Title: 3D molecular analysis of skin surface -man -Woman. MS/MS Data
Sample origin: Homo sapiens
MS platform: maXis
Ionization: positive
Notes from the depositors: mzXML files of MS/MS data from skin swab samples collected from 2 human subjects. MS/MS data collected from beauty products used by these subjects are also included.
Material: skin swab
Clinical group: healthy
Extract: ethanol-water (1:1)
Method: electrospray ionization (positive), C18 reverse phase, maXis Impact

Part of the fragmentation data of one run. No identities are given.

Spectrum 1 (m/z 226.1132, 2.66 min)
[100.0593 [76] 113.9628 [80] 123.0429 [90] 135.9383 [100] 143.0433 [90] 149.0581 [100] 151.0327 [83] 157.9885 [69] 161.0854 [88] 165.0907 [75] 179.0678 [75] 186.9585 [93] 191.1753 [68] 192.1396 [85]]

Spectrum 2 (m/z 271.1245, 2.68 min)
[103.0515 [51] 121.1078 [54] 125.0932 [49] 135.0371 [44] 152.8331 [47] 183.0840 [57] 184.0581 [55] 193.1173 [45] 198.0071 [47] 207.0469 [60] 211.0985 [48] 213.0548 [60] 229.0178 [100] 269.0956 [66]]

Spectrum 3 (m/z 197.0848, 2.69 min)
[107.0513 [96] 130.9976 [66] 134.0376 [80] 135.0001 [96] 135.0556 [100] 139.8338 [64] 141.9930 [55] 153.0497 [82] 153.0719 [91] 156.0781 [61] 157.0518 [68] 161.1964 [68] 169.0468 [93] 195.1026 [64]]

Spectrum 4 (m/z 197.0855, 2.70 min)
[85.8960 [100] 86.8912 [12] 109.0581 [94] 124.9866 [82] 129.0506 [71] 137.9810 [80] 153.0425 [100] 155.9689 [90] 161.0450 [31] 162.0594 [100] 173.9912 [69] 182.9153 [41] 195.0333 [82] 195.0638 [73]]

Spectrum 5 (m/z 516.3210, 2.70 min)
[133.0874 [13] 158.0637 [12] 205.0417 [13] 306.1584 [12] 315.1391 [12] 330.1628 [14] 386.0579 [13] 387.1966 [12] 412.6608 [14] 453.0953 [13] 491.2289 [14] 497.0818 [14] 499.2778 [100] 500.2787 [21]]

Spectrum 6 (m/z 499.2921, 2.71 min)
[120.0655 [43] 181.0475 [45] 217.0914 [50] 228.1334 [65] 229.0120 [51] 267.1551 [56] 300.0617 [49] 307.0972 [42] 324.1515 [43] 384.0233 [50] 480.9922 [44] 481.1057 [50] 497.1350 [44] 497.2251 [100]]

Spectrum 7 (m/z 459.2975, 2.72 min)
[95.9909 [34] 133.0832 [100] 177.1109 [50] 219.1257 [32] 221.1385 [71] 329.0470 [34] 354.2141 [37] 370.0742 [33] 371.2283 [44] 414.7300 [37] 438.0866 [38] 454.4231 [34] 454.5419 [36] 457.7339 [33]]

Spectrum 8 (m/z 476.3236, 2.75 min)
[133.0857 [40] 221.1350 [35] 270.1026 [27] 279.1322 [39] 297.1413 [25] 313.0973 [44] 313.1501 [25] 330.4056 [27] 399.1529 [36] 459.1863 [26] 459.2785 [100] 459.3396 [26] 460.2796 [50] 472.9997 [39]]

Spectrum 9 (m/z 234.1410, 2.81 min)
[88.9982 [15] 111.0460 [13] 113.0575 [13] 145.9619 [13] 173.0783 [20] 179.0226 [11] 183.0337 [12] 197.1149 [12] 201.0433 [11] 203.1283 [13] 204.0711 [14] 217.1061 [100] 218.1071 [21] 219.0997 [21]]

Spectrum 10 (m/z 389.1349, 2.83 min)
[119.0646 [84] 120.0852 [80] 156.0113 [75] 192.0654 [80] 233.0869 [75] 250.0912 [79] 275.0870 [93] 295.0259 [84] 298.9529 [79] 301.1224 [86] 318.6572 [82] 328.0402 [100] 341.1227 [82] 352.7021 [89]]

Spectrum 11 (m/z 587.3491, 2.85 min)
[137.0568 [58] 183.0795 [75] 197.0786 [69] 254.1928 [58] 257.1395 [62] 261.1312 [60] 274.1667 [57] 305.1507 [100] 313.0793 [57] 387.1809 [62] 437.2448 [97] 543.3020 [60] 584.5226 [73] 585.0038 [61]]

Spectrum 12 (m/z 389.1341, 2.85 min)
[83.0808 [76] 95.0494 [71] 105.0655 [78] 133.1016 [90] 134.0262 [66] 167.0708 [78] 211.1016 [66] 231.9790 [81] 300.1858 [85] 301.0830 [90] 316.1432 [95] 326.6861 [100] 370.2036 [73] 387.1535 [73]]

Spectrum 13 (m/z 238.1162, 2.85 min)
[81.1064 [19] 103.0522 [55] 104.0561 [18] 112.0103 [21] 120.0793 [98] 121.0670 [21] 121.0838 [35] 145.9884 [18] 166.0844 [27] 168.0884 [20] 189.0822 [19] 192.0996 [100] 219.1076 [18] 221.0976 [33]]

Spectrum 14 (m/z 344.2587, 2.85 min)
[166.0844 [31] 175.0744 [38] 181.0454 [100] 181.0788 [33] 213.1654 [80] 227.1006 [35] 250.0690 [34] 271.1041 [34] 297.1111 [31] 301.0277 [31] 311.0858 [34] 314.0695 [33] 317.0913 [30] 327.0675 [34]]

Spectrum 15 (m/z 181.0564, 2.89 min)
[108.0183 [77] 117.1074 [61] 119.0498 [100] 123.0073 [61] 124.0099 [55] 124.0340 [67] 138.0329 [70] 141.8890 [79] 141.9364 [64] 141.9579 [74] 149.0267 [64] 153.0547 [73] 165.0884 [61] 179.0840 [53]]

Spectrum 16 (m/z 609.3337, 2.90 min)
[155.0087 [67] 221.0918 [60] 249.1102 [87] 303.0548 [80] 304.9493 [70] 309.1345 [64] 338.0934 [79] 351.1752 [95] 405.1198 [65] 461.5350 [65] 464.2711 [60] 491.1499 [66] 521.2675 [74] 547.3325 [100]]

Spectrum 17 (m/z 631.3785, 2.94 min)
[127.0397 [56] 155.0755 [58] 193.1203 [53] 199.0894 [87] 239.1662 [63] 247.1289 [59] 349.1832 [82] 393.2128 [54] 495.4815 [100] 499.2807 [96] 588.3398 [63] 599.3096 [60] 624.2055 [69] 629.4921 [68]]

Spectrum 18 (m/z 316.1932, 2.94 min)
[100.0475 [47] 120.0939 [53] 133.0846 [78] 151.0410 [50] 174.0385 [52] 188.1087 [54] 197.1122 [59] 219.1238 [100] 232.1307 [49] 241.9845 [51] 265.1310 [49] 285.1590 [89] 298.0485 [47] 307.6687 [53]]

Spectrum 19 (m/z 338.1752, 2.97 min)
[131.0843 [64] 147.0918 [67] 168.0446 [74] 208.0963 [77] 231.1072 [74] 231.8851 [93] 253.9772 [74] 280.0637 [64] 291.0874 [63] 294.1138 [66] 305.0847 [70] 317.0888 [64] 323.2171 [100] 328.1734 [73]]

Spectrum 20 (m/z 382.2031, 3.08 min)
[101.8510 [11] 137.0568 [11] 139.0678 [11] 196.1020 [10] 243.1263 [14] 252.1230 [16] 261.1322 [10] 318.1705 [11] 367.2611 [11] 371.1960 [100] 371.6980 [49] 372.2023 [19] 372.6968 [11] 379.7112 [19]]

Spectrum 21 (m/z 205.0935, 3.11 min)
[115.0532 [31] 117.0815 [33] 127.0576 [38] 130.0428 [34] 143.0507 [28] 145.0676 [38] 146.0726 [33] 147.0438 [37] 148.0855 [28] 158.0362 [30] 163.0210 [37] 173.0582 [100] 179.0094 [33] 191.0647 [28]]

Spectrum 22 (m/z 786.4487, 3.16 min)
[138.0605 [73] 201.0235 [65] 261.7619 [64] 266.1073 [63] 347.0475 [59] 367.2039 [72] 395.2048 [76] 406.1255 [60] 470.3151 [60] 599.2809 [100] 602.1971 [63] 602.2997 [64] 603.2026 [69] 604.1854 [64]]

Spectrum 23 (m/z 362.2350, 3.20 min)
[120.0853 [35] 167.0659 [38] 177.1130 [100] 181.0603 [36] 199.1225 [61] 221.1377 [47] 253.1028 [34] 265.1583 [34] 286.2155 [34] 305.1338 [46] 318.1923 [33] 340.7187 [41] 343.2545 [35] 353.1996 [35]]

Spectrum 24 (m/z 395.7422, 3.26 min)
[117.0960 [79] 118.9452 [77] 166.0923 [82] 168.0499 [92] 177.1107 [79] 254.1423 [85] 291.1081 [86] 297.1012 [82] 313.7913 [79] 339.1885 [92] 373.2097 [95] 380.2268 [100] 391.1978 [83] 393.2563 [80]]

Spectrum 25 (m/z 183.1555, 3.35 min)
[90.9673 [23] 97.9722 [21] 100.9713 [16] 129.9317 [18] 140.9636 [14] 141.9601 [14] 153.0549 [15] 156.1387 [100] 157.1380 [34] 158.1789 [21] 159.9736 [22] 163.0007 [19] 181.0556 [16]]

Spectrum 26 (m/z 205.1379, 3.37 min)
[128.9468 [67] 154.9765 [91] 155.1128 [71] 161.0654 [100] 175.0351 [76] 178.1133 [62]]

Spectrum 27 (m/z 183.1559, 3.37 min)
[105.9979 [30] 119.0429 [18] 122.8400 [17] 139.0515 [18] 141.9697 [25] 142.0455 [26] 142.9364 [24] 143.9804 [39] 147.0678 [22] 149.8223 [22] 156.1367 [100] 157.1369 [5] 167.1070 [32]]

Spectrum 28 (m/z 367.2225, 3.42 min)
[112.1178 [67] 140.0954 [52] 187.1465 [55] 203.1086 [48] 251.1266 [51] 252.1289 [100] 292.1785 [44] 305.1922 [46] 306.1843 [41] 309.1649 [78] 314.0627 [48] 333.0877 [41] 348.1236 [58] 358.0746 [44]]

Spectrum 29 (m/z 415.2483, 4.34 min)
[102.0642 [68] 107.0907 [70] 125.0910 [64] 181.0614 [88] 190.0573 [68] 235.0966 [64] 262.0875 [75] 357.1527 [71] 369.1021 [71] 373.7006 [66] 381.1976 [89] 397.2261 [100] 399.2331 [71] 413.2125 [70]]

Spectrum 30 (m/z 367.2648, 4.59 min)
[97.0015 [66] 130.0382 [53] 153.8511 [64] 173.9492 [65] 227.1606 [58] 279.0483 [49] 307.2297 [55] 314.1119 [60] 320.6603 [67] 324.2734 [52] 333.2147 [60] 364.8547 [55] 365.1357 [100] 365.1816 [76]]

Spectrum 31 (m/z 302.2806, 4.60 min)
[108.8587 [12] 152.0986 [12] 156.9273 [12] 188.1250 [16] 203.0886 [12] 226.2126 [20] 241.0287 [13] 249.2231 [14] 255.1201 [12] 265.0921 [17] 266.2477 [100] 284.2578 [31] 285.2650 [13] 290.6834 [13]]

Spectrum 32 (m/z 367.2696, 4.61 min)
[119.0601 [58] 135.0419 [67] 161.0956 [58] 223.1649 [63] 236.1411 [71] 238.1761 [77] 303.1550 [63] 336.1053 [58] 339.1844 [73] 357.7092 [55] 364.1593 [60] 365.1190 [100] 365.1408 [70] 365.2249 [67]]

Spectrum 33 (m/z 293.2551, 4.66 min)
[119.0472 [10] 139.0515 [12] 148.0371 [11] 152.0643 [11] 153.0623 [12] 160.1317 [100] 162.0848 [15] 211.0730 [12] 233.1902 [12] 248.1374 [11] 264.0919 [18] 275.2025 [10] 291.1113 [20] 291.1928 [12]]

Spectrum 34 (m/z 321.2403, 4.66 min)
[137.0988 [78] 145.0474 [69] 145.0809 [45] 163.0567 [46] 195.1029 [74] 204.1736 [54] 204.8281 [67] 253.9106 [47] 302.1719 [44] 305.1787 [53] 307.1845 [42] 319.1844 [100] 319.2223 [53] 321.2388 [59]]

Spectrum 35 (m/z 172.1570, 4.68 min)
[97.0976 [85] 110.9766 [76] 112.0252 [100] 126.0838 [93] 128.1097 [93] 128.9920 [91] 132.9733 [74] 142.1214 [91] 155.1252 [83] 156.1357 [91] 170.1046 [78] 170.1539 [74]]

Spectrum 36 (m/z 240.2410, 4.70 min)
[120.9176 [47] 140.8857 [28] 151.1087 [91] 181.0308 [95] 189.0107 [46] 193.0182 [65] 194.9835 [98] 195.1363 [19] 203.0888 [100] 203.1739 [77]]

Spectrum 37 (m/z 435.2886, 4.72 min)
[124.0383 [42] 124.0792 [50] 125.0577 [40] 155.0977 [40] 161.1258 [37] 184.1500 [49] 227.1185 [42] 269.0729 [37] 277.1635 [37] 300.2099 [37] 320.1912 [42] 399.1769 [43] 418.2586 [37] 433.2549 [100]]

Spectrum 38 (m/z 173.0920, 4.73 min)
[130.0087 [100] 150.9838 [79] 153.0179 [79] 169.9979 [68]]

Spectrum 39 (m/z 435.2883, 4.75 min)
[147.0869 [98] 150.0877 [95] 178.0626 [76] 209.0823 [82] 220.9407 [80] 248.0556 [82] 303.2346 [76] 319.1722 [76] 323.8970 [93] 378.2226 [75] 402.6835 [84] 417.2520 [87] 433.2239 [78] 433.2541 [100]]

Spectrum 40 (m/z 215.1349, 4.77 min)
[94.0818 [59] 105.0513 [70] 156.0661 [70] 172.0856 [100] 187.0704 [66] 189.0436 [62] 195.1002 [91] 197.1571 [79] 213.1366 [73]]

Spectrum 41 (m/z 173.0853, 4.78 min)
[113.1296 [88] 115.0334 [95] 125.1269 [81] 128.9852 [67] 148.9855 [70] 153.1042 [91] 155.0558 [100] 171.0819 [75] 171.1028 [18]]

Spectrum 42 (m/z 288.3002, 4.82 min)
[95.0845 [77] 105.0678 [70] 146.0344 [74] 160.1300 [70] 165.0887 [79] 187.1058 [100] 189.0438 [68] 194.0068 [89] 200.9930 [75] 229.1933 [70] 231.1473 [79] 241.2301 [72] 247.0544 [74] 286.2664 [77]]

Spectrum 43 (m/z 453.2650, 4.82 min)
[105.0678 [46] 209.1203 [100] 232.0675 [60] 236.0805 [73] 277.0086 [56] 334.2586 [55] 340.2674 [45] 347.1780 [54] 386.0901 [59] 391.0802 [48] 391.2062 [70] 415.1235 [47] 417.3363 [46] 435.2568 [48]]

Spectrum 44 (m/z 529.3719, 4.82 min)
[102.0684 [62] 124.0785 [58] 133.0882 [100] 155.0857 [73] 177.1133 [54] 199.1183 [66] 242.1739 [53] 273.9993 [53] 276.1646 [54] 293.1800 [56] 352.2021 [58] 380.8640 [60] 395.9994 [71] 452.7534 [59]]

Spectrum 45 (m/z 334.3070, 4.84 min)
[147.1910 [35] 193.0791 [28] 203.1485 [34] 207.0990 [30] 226.2261 [28] 251.2384 [28] 275.1137 [30] 298.2720 [77] 300.2932 [38] 316.2837 [100] 317.2873 [72] 318.1817 [28] 332.1988 [29] 332.3294 [36]]

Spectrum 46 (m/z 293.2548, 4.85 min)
[96.0787 [14] 123.0762 [13] 160.1309 [100] 161.1334 [14] 208.0682 [19] 232.1128 [15] 233.0811 [14] 245.0750 [17] 253.9141 [17] 273.2104 [15] 274.2001 [10] 275.1500 [12] 277.2204 [18] 291.1511 [14]]

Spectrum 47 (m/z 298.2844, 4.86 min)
[163.1534 [31] 195.1949 [31] 218.0546 [36] 219.1109 [32] 227.1220 [33] 236.0620 [34] 241.0755 [31] 248.2380 [32] 250.2509 [33] 252.1319 [31] 260.2384 [33] 269.1126 [31] 278.2486 [31] 280.2619 [100]]

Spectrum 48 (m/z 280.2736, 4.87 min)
[95.0844 [77] 107.0725 [84] 142.0907 [72] 164.1055 [63] 201.0493 [60] 207.1334 [68] 221.0388 [79] 223.0881 [65] 233.1479 [75] 241.1355 [81] 248.2380 [65] 250.2709 [100] 263.2410 [81] 278.1641 [91]]

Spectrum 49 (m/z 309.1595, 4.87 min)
[119.0517 [55] 123.0829 [57] 127.0533 [58] 132.0478 [56] 133.0626 [100] 147.0442 [97] 162.0723 [100] 178.0767 [80] 207.0772 [83] 209.0972 [56] 235.0728 [60] 248.8467 [64] 255.0945 [81] 267.1054 [89]]

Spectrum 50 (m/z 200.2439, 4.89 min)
[95.0864 [59] 121.0622 [88] 141.9366 [90] 144.9685 [67] 151.9982 [47] 155.1129 [86] 158.9560 [94] 158.9735 [35] 170.0995 [100] 173.1133 [88] 180.9668 [94] 183.1337 [25]]

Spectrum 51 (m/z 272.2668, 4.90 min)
[79.0319 [12] 104.0685 [73] 104.0827 [100] 109.0999 [90] 210.9459 [20] 215.0849 [82] 228.2211 [74] 233.0750 [67]]

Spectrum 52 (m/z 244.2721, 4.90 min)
[102.0019 [67] 135.0838 [42] 163.1026 [69] 169.0784 [59] 183.1391 [77] 188.1091 [48] 193.0543 [81] 204.1198 [67] 207.0676 [62] 211.1194 [69] 212.0399 [52] 221.1838 [77] 237.1273 [100] 242.2883 [72]]

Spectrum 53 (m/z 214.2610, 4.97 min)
[103.0559 [100] 118.8802 [90] 127.0332 [70] 133.0652 [62] 147.1162 [82] 177.0050 [82] 183.0961 [98] 194.0788 [70] 210.8102 [16]]

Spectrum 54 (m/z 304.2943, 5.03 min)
[156.9474 [23] 163.1406 [23] 173.9572 [26] 205.1473 [27] 209.0452 [23] 228.1156 [21] 242.2447 [20] 245.0062 [31] 256.2692 [22] 268.2626 [76] 269.2684 [25] 286.1783 [21] 286.2687 [100] 287.2778 [31]]

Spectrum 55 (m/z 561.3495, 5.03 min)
[78.0125 [89] 134.1070 [73] 210.1112 [84] 211.1134 [67] 281.1292 [70] 321.1418 [73] 339.1203 [69] 355.2142 [69] 374.2317 [92] 383.1974 [70] 438.9864 [69] 514.2305 [75] 544.3220 [100] 547.3116 [81]]

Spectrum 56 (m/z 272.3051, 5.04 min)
[84.0469 [95] 99.0765 [84] 127.8868 [85] 140.9707 [80] 143.9947 [67] 158.9583 [85] 207.1876 [65] 214.2508 [82] 215.2569 [69] 221.0445 [100] 255.1967 [67] 257.0727 [98] 260.8099 [84] 270.2596 [67]]

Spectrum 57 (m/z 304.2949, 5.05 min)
[133.9942 [18] 153.0476 [20] 173.1288 [23] 194.7946 [17] 212.2282 [17] 213.9975 [17] 229.1960 [17] 250.2484 [54] 261.1508 [21] 268.2638 [60] 269.2656 [25] 286.2729 [100] 286.3079 [18] 287.2722 [35]]

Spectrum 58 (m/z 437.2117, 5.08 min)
[167.0916 [44] 177.0101 [26] 229.1147 [35] 279.2253 [32] 285.1492 [26] 294.1448 [28] 327.2299 [29] 358.1576 [26] 376.9779 [39] 402.1572 [31] 408.8940 [32] 419.3303 [26] 435.2307 [51] 435.2689 [100]]

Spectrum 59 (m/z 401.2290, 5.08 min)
[140.9187 [76] 158.9634 [62] 163.0669 [58] 171.1405 [100] 202.9811 [66] 211.1221 [57] 230.2578 [55] 341.2081 [58] 355.1847 [64] 358.1614 [66] 385.8941 [62] 398.1999 [74] 399.2513 [70] 399.3093 [58]]

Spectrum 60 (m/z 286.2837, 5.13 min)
[101.0774 [19] 115.0555 [17] 118.0916 [16] 136.1173 [15] 137.0942 [20] 141.9175 [20] 164.0774 [14] 216.1865 [20] 244.9938 [14] 246.9946 [19] 250.0945 [15] 266.2440 [13] 268.2609 [100] 270.2651 [30]]

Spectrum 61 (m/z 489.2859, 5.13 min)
[106.0545 [94] 137.0220 [95] 172.1509 [100] 208.1083 [75] 290.9791 [81] 293.2137 [90] 333.1388 [83] 398.2159 [76] 448.6883 [75] 456.7719 [87] 471.2527 [100] 478.2759 [78] 479.2791 [78] 482.2988 [90]]

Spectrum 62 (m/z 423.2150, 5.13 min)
[156.9424 [61] 171.1326 [72] 199.0731 [66] 250.0850 [77] 263.1809 [78] 305.1302 [62] 312.8015 [64] 381.2093 [77] 401.6944 [81] 403.2795 [64] 407.2699 [69] 418.9718 [83] 420.6926 [69] 421.2473 [100]]

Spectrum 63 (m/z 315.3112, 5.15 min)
[196.9755 [28] 200.1275 [23] 208.1743 [24] 238.0874 [22] 244.0665 [21] 253.1757 [20] 254.2453 [100] 255.2489 [38] 259.1126 [21] 280.2538 [26] 289.2368 [21] 295.2723 [23] 298.2747 [32] 313.1290 [23]]

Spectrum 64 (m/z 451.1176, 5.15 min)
[93.0078 [47] 121.1037 [42] 147.1233 [42] 159.0186 [49] 247.2387 [46] 318.1710 [48] 350.2010 [49] 390.1594 [49] 423.1454 [43] 433.7070 [45] 444.2016 [45] 448.2688 [46] 448.7600 [43] 449.2509 [100]]

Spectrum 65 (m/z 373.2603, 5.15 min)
[126.0637 [16] 197.1208 [19] 221.0302 [16] 233.0688 [15] 249.7421 [15] 254.2471 [18] 281.9656 [20] 313.2151 [100] 333.1679 [22] 335.1251 [15] 359.1942 [17] 369.2093 [17] 371.1927 [20] 371.2302 [25]]

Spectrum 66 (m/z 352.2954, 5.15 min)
[115.1217 [99] 121.0358 [67] 125.0936 [56] 160.1323 [57] 197.0426 [43] 223.1682 [71] 238.0076 [49] 262.9679 [74] 286.1583 [56] 308.7424 [70] 313.2945 [47] 318.1497 [100] 321.1812 [67] 350.1803 [49]]

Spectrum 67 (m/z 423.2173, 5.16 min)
[121.0621 [33] 153.1289 [35] 171.1386 [35] 272.1179 [37] 273.0313 [33] 292.0495 [38] 312.1191 [33] 342.1676 [51] 346.1624 [48] 361.9832 [38] 386.1053 [39] 407.2658 [33] 421.2572 [100] 421.3078 [47]]

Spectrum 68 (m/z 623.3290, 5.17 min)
[124.0763 [47] 125.0202 [44] 133.0813 [40] 221.1306 [47] 223.0576 [42] 238.1060 [47] 296.0596 [48] 296.1212 [45] 361.2304 [45] 554.0139 [41] 615.3728 [44] 621.3652 [83] 621.4059 [100] 621.4164 [84]]

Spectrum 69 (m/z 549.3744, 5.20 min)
[251.1251 [28] 296.1522 [23] 309.1416 [21] 348.8600 [26] 381.7502 [23] 433.2849 [21] 437.2418 [21] 472.8360 [22] 527.0322 [27] 532.2214 [22] 545.0847 [25] 546.3376 [33] 547.3558 [71] 549.3662 [100]]

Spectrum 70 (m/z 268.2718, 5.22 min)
[97.1017 [89] 117.0581 [96] 121.0951 [65] 140.0485 [64] 161.1288 [78] 167.0326 [82] 205.1562 [85] 207.0419 [89] 209.0081 [69] 227.0741 [85] 250.2560 [76] 250.2899 [100] 251.1944 [75] 251.2352 [67]]

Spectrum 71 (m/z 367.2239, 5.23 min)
[128.9809 [34] 186.0214 [41] 210.9576 [46] 234.1458 [46] 278.9829 [45] 294.1418 [58] 305.2175 [48] 307.1851 [35] 308.2496 [44] 309.2605 [47] 323.1069 [53] 365.1368 [100] 365.2017 [40] 365.2700 [37]]

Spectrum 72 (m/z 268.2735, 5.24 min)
[93.0904 [67] 114.0204 [63] 134.1417 [58] 163.1077 [79] 182.1815 [58] 184.0181 [86] 197.1907 [95] 198.9300 [63] 202.1230 [100] 221.1660 [75] 250.2142 [79] 251.2352 [63] 253.1536 [63] 266.1479 [91]]

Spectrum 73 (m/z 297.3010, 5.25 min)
[107.0846 [89] 109.0978 [78] 111.0920 [84] 149.1338 [75] 153.1413 [75] 162.1407 [84] 167.0994 [69] 197.1656 [72] 209.1526 [72] 225.0930 [100] 239.1604 [66] 243.2092 [70] 277.2227 [70] 295.2108 [67]]

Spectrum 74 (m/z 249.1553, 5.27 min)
[119.0908 [35] 135.8435 [13] 138.0326 [46] 142.9817 [35] 163.1509 [28] 166.9810 [19] 200.0994 [13] 205.1426 [100] 205.9407 [11] 206.1407 [34] 214.1436 [44] 232.0764 [20] 233.1327 [28]]

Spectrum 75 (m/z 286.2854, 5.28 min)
[106.0859 [26] 144.1023 [19] 157.0896 [22] 216.7459 [25] 227.1904 [27] 230.1885 [19] 238.2465 [24] 239.2527 [18] 242.2263 [18] 268.2657 [100] 269.2498 [19] 269.2750 [22] 270.2369 [25] 284.2494 [23]]

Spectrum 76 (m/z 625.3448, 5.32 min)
[121.0249 [65] 122.0671 [59] 125.0963 [62] 249.1041 [63] 287.2367 [59] 310.2347 [100] 337.0917 [64] 338.2400 [68] 359.2395 [61] 372.2441 [58] 619.6403 [67] 622.3632 [59] 622.8573 [63] 623.3797 [93]]

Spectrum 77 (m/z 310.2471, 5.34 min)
[76.9108 [25] 112.9920 [24] 137.0942 [21] 145.0163 [23] 162.0976 [19] 172.8383 [21] 193.1620 [22] 207.0273 [22] 237.0107 [20] 257.2291 [21] 268.2613 [100] 277.1838 [18] 291.6992 [21] 308.1482 [18]]

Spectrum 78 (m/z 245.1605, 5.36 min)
[135.0005 [54] 151.0037 [52] 160.9872 [62] 178.0603 [100] 184.9750 [67] 191.0960 [81] 197.1153 [70] 205.9207 [54] 226.1872 [73] 227.1640 [46] 236.0834 [71] 238.2257 [51]]

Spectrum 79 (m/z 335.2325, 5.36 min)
[110.1062 [57] 139.0727 [52] 143.0721 [47] 234.0604 [58] 236.1048 [80] 245.0126 [73] 263.1649 [56] 270.1911 [57] 271.1635 [52] 277.1793 [100] 308.0959 [56] 310.1218 [50] 313.1995 [57] 333.2001 [66]]

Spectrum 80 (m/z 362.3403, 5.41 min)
[102.0502 [33] 116.0718 [31] 195.1252 [35] 196.0828 [32] 249.0319 [39] 278.9794 [44] 289.0779 [33] 301.1422 [34] 305.0331 [31] 326.3053 [31] 343.2315 [34] 344.3149 [100] 345.3142 [48] 351.1979 [45]]

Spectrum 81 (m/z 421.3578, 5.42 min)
[115.0363 [41] 121.0972 [45] 127.1004 [53] 131.0822 [40] 133.1019 [42] 229.0004 [45] 255.0761 [45] 275.1698 [46] 318.2808 [87] 377.2255 [49] 389.6958 [47] 391.6942 [54] 402.7763 [49] 419.2357 [100]]

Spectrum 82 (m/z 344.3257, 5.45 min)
[163.1103 [5] 167.0712 [5] 171.0717 [6] 221.9749 [6] 247.2452 [6] 261.1254 [5] 278.2822 [10] 292.2675 [10] 308.2939 [100] 309.2975 [15] 326.2338 [5] 326.3043 [12] 327.3095 [7] 329.2407 [6]]

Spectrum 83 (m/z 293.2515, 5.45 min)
[118.9996 [11] 142.1264 [13] 151.1138 [11] 160.1319 [100] 161.1400 [29] 163.9756 [12] 171.1040 [11] 185.0211 [13] 191.0906 [12] 231.2059 [11] 233.1055 [11] 235.1000 [13] 255.0890 [13] 291.1254 [18]]

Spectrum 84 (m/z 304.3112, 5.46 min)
[91.0567 [100] 98.9855 [72] 136.1151 [64] 167.0737 [88] 178.0578 [78] 196.9897 [74] 212.2397 [86] 235.1000 [44] 240.2698 [66] 244.9879 [60] 248.9253 [80] 287.1593 [88] 302.1344 [52] 302.3072 [88]]

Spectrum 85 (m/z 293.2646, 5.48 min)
[102.0863 [18] 105.0697 [15] 142.1215 [16] 150.1538 [16] 160.1329 [100] 223.0910 [18] 227.0560 [15] 230.8865 [17] 242.2015 [19] 245.1528 [18] 265.7572 [23] 273.1399 [19] 273.2189 [18] 291.1934 [18]]

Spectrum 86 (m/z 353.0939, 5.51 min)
[142.9388 [38] 174.1332 [32] 218.1809 [34] 228.2089 [43] 259.2087 [50] 267.0227 [37] 269.1680 [37] 282.0157 [35] 289.2097 [34] 292.1345 [41] 311.1212 [100] 312.1303 [89] 351.1821 [36] 351.2798 [39]]

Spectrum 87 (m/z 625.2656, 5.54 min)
[119.0843 [18] 144.9925 [17] 154.0836 [18] 194.0955 [21] 225.1021 [19] 227.2001 [16] 244.8290 [19] 284.1992 [16] 311.1233 [18] 335.2129 [16] 337.1002 [100] 345.1785 [18] 395.2750 [18] 404.7160 [23]]

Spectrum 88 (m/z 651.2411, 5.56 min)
[221.1453 [7] 231.0861 [7] 270.8359 [8] 290.9249 [9] 333.2734 [8] 335.1835 [7] 335.2236 [8] 337.1049 [100] 337.1479 [9] 338.1081 [29] 341.1341 [7] 346.1398 [9] 362.2105 [7] 649.3678 [7]]

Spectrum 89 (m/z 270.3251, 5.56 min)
[84.8792 [56] 147.1017 [100] 160.1299 [51] 164.0826 [14] 195.1031 [62] 213.0960 [68] 216.2071 [65] 243.1440 [57] 259.0711 [63]]

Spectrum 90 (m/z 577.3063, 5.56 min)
[142.9341 [23] 144.0784 [23] 145.1099 [19] 171.1367 [22] 201.1368 [19] 213.1106 [20] 222.7909 [25] 250.1166 [21] 291.1354 [20] 311.1266 [100] 312.1265 [30] 314.1124 [19] 401.2161 [19] 514.4431 [24]]

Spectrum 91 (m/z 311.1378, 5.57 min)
[125.9454 [77] 135.0445 [88] 142.9341 [100] 161.0984 [81] 187.0760 [74] 253.1631 [84] 258.2901 [74] 261.2282 [97] 263.1552 [77] 275.1958 [77] 293.2037 [77] 294.2206 [95] 309.1378 [79] 309.2108 [95]]
